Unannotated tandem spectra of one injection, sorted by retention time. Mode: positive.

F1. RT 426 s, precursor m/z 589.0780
# >70%
133.085
# 30-70%
102.066	124.080	155.099	177.112
# 10-30%
146.093	168.107	199.125	221.139	243.151

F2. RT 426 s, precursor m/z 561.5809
# >70%
133.085	177.112
# 30-70%
102.066	124.080	146.093
# 10-30%
155.098	168.106	188.103	199.125	221.138

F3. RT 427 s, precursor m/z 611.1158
# >70%
133.085
# 30-70%
102.066	124.080	146.093	155.099	177.112
# 10-30%
199.125	221.138	243.152	265.164

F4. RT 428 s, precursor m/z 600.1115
# >70%
133.085
# 30-70%
102.066	124.080	146.093	155.099	177.112	221.139
# 10-30%
168.107	199.125	265.165

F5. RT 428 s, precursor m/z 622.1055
# >70%
133.085
# 30-70%
102.066	124.080	146.093	155.098	177.112	221.138
# 10-30%
144.076	199.125	243.151

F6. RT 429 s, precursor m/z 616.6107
# >70%
133.085
# 30-70%
102.066	124.080	155.098	177.112	221.138
# 10-30%
144.077	146.093	166.090	199.125

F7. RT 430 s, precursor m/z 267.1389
# >70%
135.091	225.090
# 30-70%
121.076	179.086	207.082	224.084	267.139
# 10-30%
115.053	248.202	253.131

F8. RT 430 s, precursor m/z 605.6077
# >70%
133.085
# 30-70%
102.066	124.080	146.093	155.098	177.112
# 10-30%
166.090	168.107	199.126	221.140

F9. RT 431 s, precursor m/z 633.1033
# >70%
133.085	177.112
# 30-70%
102.066	124.080	155.098	221.138
# 10-30%
146.093	199.125	243.152	265.164

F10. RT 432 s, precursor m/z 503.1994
# >70%
102.066	133.085
# 30-70%
120.080	124.080	177.112
# 10-30%
146.093	155.099	233.165	245.187	261.160

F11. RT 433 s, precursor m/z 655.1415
# >70%
133.085
# 30-70%
102.066	124.080	146.093	177.112	221.139
# 10-30%
155.098	199.125	243.152	265.165

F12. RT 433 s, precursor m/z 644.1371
# >70%
133.085	177.112
# 30-70%
102.066	124.080	146.093	155.098	221.139
# 10-30%
168.107	199.125	265.165

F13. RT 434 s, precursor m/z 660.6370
# >70%
133.085
# 30-70%
102.066	124.080	146.093	155.098	177.112	221.138
# 10-30%
166.090	188.103	199.125

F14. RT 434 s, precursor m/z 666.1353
# >70%
133.085
# 30-70%
124.080	155.099	177.112	221.138
# 10-30%
102.066	146.093	168.107	199.125	265.165

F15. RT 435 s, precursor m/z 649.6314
# >70%
133.085
# 30-70%
124.080	146.093	155.099	177.112	221.139
# 10-30%
102.066	199.124	265.164	339.048

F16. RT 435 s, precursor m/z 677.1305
# >70%
133.085
# 30-70%
102.066	124.080	177.112	221.138
# 10-30%
146.093	155.099	199.125	243.151	265.164

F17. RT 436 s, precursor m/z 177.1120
# >70%
128.061
# 30-70%
129.068
# 10-30%
101.002	127.053	155.060
# <10%
95.048	116.004	129.044	157.065

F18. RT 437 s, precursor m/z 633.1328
# >70%
133.085
# 30-70%
102.066	124.080	146.093	177.112
# 10-30%
155.099	166.089	188.103	221.138	232.129

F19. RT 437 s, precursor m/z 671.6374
# >70%
133.085	177.112
# 30-70%
102.067	124.079	199.126
# 10-30%
144.076	146.094	166.090	221.139	265.163

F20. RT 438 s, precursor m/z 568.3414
# >70%
133.085
# 30-70%
102.066	124.080	146.093	155.098	177.112
# 10-30%
166.090	168.106	199.125	221.138

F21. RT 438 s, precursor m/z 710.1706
# >70%
133.085
# 30-70%
102.066	124.080	146.093	155.098	177.112	221.139
# 10-30%
199.125	243.151	265.165

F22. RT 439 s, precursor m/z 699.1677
# >70%
133.085
# 30-70%
124.080	155.099	177.112	199.126	221.138
# 10-30%
102.066	146.093	168.107	265.164

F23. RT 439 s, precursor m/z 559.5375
# >70%
133.085
# 30-70%
102.066	124.080	146.093	155.099	177.112	221.138
# 10-30%
168.106	188.103	199.125

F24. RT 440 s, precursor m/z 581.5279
# >70%
133.085
# 30-70%
102.066	124.080	146.093	155.098	177.112	221.139
# 10-30%
168.107	199.125	243.151

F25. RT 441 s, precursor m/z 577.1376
# >70%
133.085
# 30-70%
102.066	124.080	146.093	155.098	177.112
# 10-30%
168.107	199.126	221.138	243.151

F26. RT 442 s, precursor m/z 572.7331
# >70%
133.085
# 30-70%
102.066	124.080	155.099	157.064	177.112
# 10-30%
146.093	168.107	199.126	221.139

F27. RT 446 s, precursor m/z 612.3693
# >70%
133.085
# 30-70%
102.066	124.080	146.093	155.099	177.112
# 10-30%
166.090	188.103	199.125	221.138

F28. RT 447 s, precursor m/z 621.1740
# >70%
133.085
# 30-70%
102.066	124.080	146.093	177.112	221.138	321.073
# 10-30%
155.099	166.090	199.125

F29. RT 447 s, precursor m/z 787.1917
# >70%
133.085	398.276
# 30-70%
177.112	381.249
# 10-30%
124.080	155.099	166.091	210.116	221.140	399.280

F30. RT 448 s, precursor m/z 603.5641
# >70%
133.085
# 30-70%
102.066	124.080	177.112
# 10-30%
146.093	155.098	166.089	168.107	199.125	221.139

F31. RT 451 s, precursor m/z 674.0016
# >70%
133.085
# 30-70%
124.080	146.093	177.112
# 10-30%
102.066	155.099	166.090	168.107	199.125	221.139

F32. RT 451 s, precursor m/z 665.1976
# >70%
133.085
# 30-70%
102.066	124.080	177.112	355.270
# 10-30%
146.093	155.099	166.090	188.104	221.139

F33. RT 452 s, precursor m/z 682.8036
# >70%
133.085	177.112
# 30-70%
102.066	124.080	155.098	221.139
# 10-30%
144.076	146.093	166.090	199.125

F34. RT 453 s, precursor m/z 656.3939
# >70%
133.085
# 30-70%
102.066	124.080	146.093	155.099	177.112	221.138
# 10-30%
166.090	168.107	199.125

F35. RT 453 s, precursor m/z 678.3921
# >70%
133.085
# 30-70%
102.066	124.080	146.093	177.112	221.138
# 10-30%
144.076	155.098	188.103	199.125

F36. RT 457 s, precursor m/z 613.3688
# >70%
299.165
# 30-70%
133.085
# 10-30%
102.066	124.080	146.093	155.098	177.112	199.125	221.139	300.168

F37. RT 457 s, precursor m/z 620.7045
# >70%
133.085
# 30-70%
102.066	124.080	146.094	177.112
# 10-30%
144.077	155.098	168.107	188.103	221.139

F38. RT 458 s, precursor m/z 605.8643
# >70%
133.085
# 30-70%
102.066	124.080	146.093	177.112
# 10-30%
155.099	166.090	168.107	199.125	221.139

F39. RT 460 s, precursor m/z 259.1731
# >70%
183.090
# 30-70%
97.063	97.101	105.032	117.072	128.062	129.069	130.066	134.956	173.061

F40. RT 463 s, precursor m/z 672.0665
# >70%
133.085
# 30-70%
102.067	124.080	146.093	177.112
# 10-30%
155.098	166.090	168.106	199.125	221.138

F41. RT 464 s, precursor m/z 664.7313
# >70%
351.084
# 30-70%
102.066	133.085
# 10-30%
124.080	144.076	146.093	166.089	177.112	337.069	352.087

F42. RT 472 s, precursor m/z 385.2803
# >70%
136.973
# 10-30%
95.084	116.081	134.956	137.976	154.986	214.988	230.959	243.197	385.282

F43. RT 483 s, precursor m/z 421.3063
# >70%
193.097	403.296
# 10-30%
194.101	404.298	421.304
# <10%
149.024	405.301

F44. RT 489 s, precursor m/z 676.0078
# >70%
133.085
# 30-70%
102.066	124.080	146.093	177.112
# 10-30%
155.098	168.107
# <10%
117.091	144.076	166.089

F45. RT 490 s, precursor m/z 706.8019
# >70%
133.085
# 30-70%
102.066	124.080	177.112
# 10-30%
117.090	131.071	144.076	146.093	155.099
# <10%
168.108

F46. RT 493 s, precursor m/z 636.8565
# >70%
133.085
# 30-70%
102.066	124.080	146.093	177.112
# 10-30%
155.099	168.107	199.125	221.138	243.152

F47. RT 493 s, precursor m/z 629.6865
# >70%
133.085
# 30-70%
102.066	124.080	146.093	177.112
# 10-30%
117.090	155.099	168.107	199.125	221.139

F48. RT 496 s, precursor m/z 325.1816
# >70%
120.080	325.181
# 30-70%
117.069
# 10-30%
103.054	121.082	166.087
# <10%
107.048	121.028	130.050	152.946

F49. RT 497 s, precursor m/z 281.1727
# >70%
192.092	220.087
# 30-70%
155.086	191.086
# 10-30%
95.085	202.076	221.092	272.030	279.092	281.172

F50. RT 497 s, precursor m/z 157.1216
# >70%
128.061	153.068
# 30-70%
115.054	127.053	129.068	152.061	154.076	155.059	155.085
# 10-30%
116.057

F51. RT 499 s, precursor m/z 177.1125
# >70%
128.060
# 30-70%
101.001	115.053	117.068
# 10-30%
95.047	129.073	153.068	154.076	155.061	155.084

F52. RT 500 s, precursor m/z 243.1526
# >70%
105.069	212.083
# 30-70%
107.047	120.079	135.043	152.061	165.070	211.076	213.089	240.102

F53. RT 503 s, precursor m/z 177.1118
# >70%
128.061	155.085
# 30-70%
115.053	129.069	152.061	153.070	165.070
# 10-30%
117.069	127.054	155.061

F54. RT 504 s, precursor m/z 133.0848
# >70%
128.061
# 30-70%
129.066
# 10-30%
102.045	115.053	127.054
# <10%
103.054	105.045	105.069	126.047	130.070

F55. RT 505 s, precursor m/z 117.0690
# >70%
115.053
# 10-30%
117.070

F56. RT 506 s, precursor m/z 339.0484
# >70%
155.085
# 30-70%
132.973	150.983	153.069
# 10-30%
128.061	156.088	183.081	211.021	239.040	257.049

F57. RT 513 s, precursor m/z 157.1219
# >70%
128.061
# 30-70%
115.053	117.056	127.055	143.070	144.079	155.060	155.084
# 10-30%
114.045	116.059

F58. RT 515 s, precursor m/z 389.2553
# >70%
136.974
# 10-30%
136.078	149.022	154.984	157.066	214.986	230.960	285.074	363.298
# <10%
193.005

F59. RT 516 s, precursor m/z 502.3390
# >70%
102.066	133.085
# 30-70%
124.080	177.113
# 10-30%
117.089	131.068	144.073	146.093	155.098
# <10%
199.124

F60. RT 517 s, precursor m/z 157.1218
# >70%
128.062
# 30-70%
144.079
# 10-30%
106.993	110.008	113.961	115.053	116.974	117.070	127.052	155.088

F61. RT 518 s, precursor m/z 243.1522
# >70%
105.068
# 30-70%
120.079
# 10-30%
98.059	122.094	154.072	168.916	240.102
# <10%
107.048	182.155	195.080

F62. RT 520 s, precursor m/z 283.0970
# >70%
270.052
# 30-70%
220.087	240.042	268.073	283.097
# 10-30%
191.084	192.092	212.047	241.047	271.055

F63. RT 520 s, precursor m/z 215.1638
# >70%
98.058
# 30-70%
123.989	138.127	154.074	155.089	192.091
# 10-30%
115.052	119.085	135.068	150.952

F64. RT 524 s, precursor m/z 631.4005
# >70%
133.085	327.197
# 30-70%
102.066	124.079	177.112
# 10-30%
117.090	144.076	146.093	166.090	328.199

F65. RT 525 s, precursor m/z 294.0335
# >70%
190.032
# 30-70%
119.992	120.047	136.931	173.070	178.031
# 10-30%
95.057	98.984	105.069	178.079

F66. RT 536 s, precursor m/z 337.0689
# >70%
111.054	321.254
# 30-70%
99.054
# 10-30%
278.248	322.257
# <10%
95.084	113.095	125.071	133.100

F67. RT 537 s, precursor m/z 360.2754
# >70%
120.079	139.051	163.050	220.090
# 30-70%
111.071	123.084	176.999	267.106	333.281	356.799

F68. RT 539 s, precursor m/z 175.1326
# >70%
115.052	117.070
# 30-70%
101.003	127.053	128.063	129.071	158.070
# 10-30%
115.928	145.070	148.984

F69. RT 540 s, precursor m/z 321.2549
# >70%
152.945
# 30-70%
111.055	131.001	151.006	162.975	321.256
# 10-30%
118.982	122.096	137.923	149.010

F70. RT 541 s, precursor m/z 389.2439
# >70%
163.086
# 30-70%
136.973	209.092
# 10-30%
121.101	146.059	149.023	150.054	163.148	192.066	385.319

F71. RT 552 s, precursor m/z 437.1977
# >70%
437.194
# 30-70%
228.160
# <10%
119.084	127.111	152.141	182.154	229.162	303.120

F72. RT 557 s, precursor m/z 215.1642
# >70%
158.190
# <10%
159.194	211.144	213.091

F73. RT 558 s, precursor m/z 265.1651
# >70%
135.043	213.091
# 30-70%
107.048
# 10-30%
123.043	152.062	165.070	167.085	177.069
# <10%
103.053	195.080

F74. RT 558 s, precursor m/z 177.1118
# >70%
101.001	115.052
# 30-70%
95.084	117.068	128.060
# 10-30%
101.947	116.970	129.068	147.090	155.060

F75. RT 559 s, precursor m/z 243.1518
# >70%
105.069
# 30-70%
120.082	154.073
# 10-30%
95.084	103.053	106.072	165.073	168.918	212.083	240.103

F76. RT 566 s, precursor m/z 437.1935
# >70%
437.193
# 10-30%
228.159
# <10%
120.081	130.064	170.060	182.154	259.096	297.244	303.120	304.120

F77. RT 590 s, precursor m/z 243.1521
# >70%
105.068
# 30-70%
120.081	136.930
# 10-30%
97.105	98.059	103.053	144.083	154.073	184.206	240.101

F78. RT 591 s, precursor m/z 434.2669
# >70%
171.112
# 30-70%
101.068	105.069	119.085	136.930	138.962	149.025	228.159	242.986	281.269

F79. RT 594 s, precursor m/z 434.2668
# >70%
299.259
# 30-70%
228.156
# 10-30%
119.083	136.932	166.087	181.958	192.011	255.127	258.147	268.265

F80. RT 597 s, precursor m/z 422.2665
# >70%
282.278
# 30-70%
149.023	167.070
# 10-30%
120.081	213.090	255.138	283.282
# <10%
109.065	133.061	211.109

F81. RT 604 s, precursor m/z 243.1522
# >70%
105.069
# 30-70%
120.079
# 10-30%
98.058	103.052	106.072	154.073	240.102
# <10%
162.975	166.997	171.074

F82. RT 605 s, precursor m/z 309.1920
# >70%
281.128
# 30-70%
229.227	266.105
# 10-30%
136.973	154.984	251.080	267.109	282.130
# <10%
209.110	265.099

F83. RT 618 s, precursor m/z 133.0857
# >70%
103.053	117.961
# 30-70%
115.912	120.085	128.960	129.147

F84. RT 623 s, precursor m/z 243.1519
# >70%
105.069
# 30-70%
103.054	120.081
# 10-30%
98.059	153.066	240.101
# <10%
104.058	109.007	154.074	172.110

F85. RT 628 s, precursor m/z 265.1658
# >70%
226.063	254.057
# 30-70%
149.060	152.060	165.070	180.057	197.060	211.075	225.056	251.069

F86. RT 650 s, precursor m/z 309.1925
# >70%
136.973
# 30-70%
154.987
# 10-30%
103.003	110.094	133.977	135.118	138.097	139.110	212.042	226.995

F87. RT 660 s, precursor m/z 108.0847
# >70%
100.956

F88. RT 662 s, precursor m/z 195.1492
# >70%
154.073
# 30-70%
98.058	107.048	135.043
# 10-30%
95.048	116.060	124.111	137.069	169.138	193.088

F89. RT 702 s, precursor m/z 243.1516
# >70%
105.068	120.079
# 30-70%
98.059	154.074
# 10-30%
95.049	114.089	127.028	130.086	148.926	158.105

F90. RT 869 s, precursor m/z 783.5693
# >70%
393.297
# 30-70%
413.266
# 10-30%
117.090	133.086	144.077	166.090	394.301	414.270
# <10%
99.079	188.103

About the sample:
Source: Photorhabdus or Xenorhabdus
Acquired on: impact
Preparation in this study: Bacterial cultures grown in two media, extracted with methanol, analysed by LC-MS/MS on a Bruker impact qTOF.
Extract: methanol
Material: bacterial culture extract
Method: Bruker impact qTOF LC-MS/MS
Project: PhotoXeno Thai screen
Keywords: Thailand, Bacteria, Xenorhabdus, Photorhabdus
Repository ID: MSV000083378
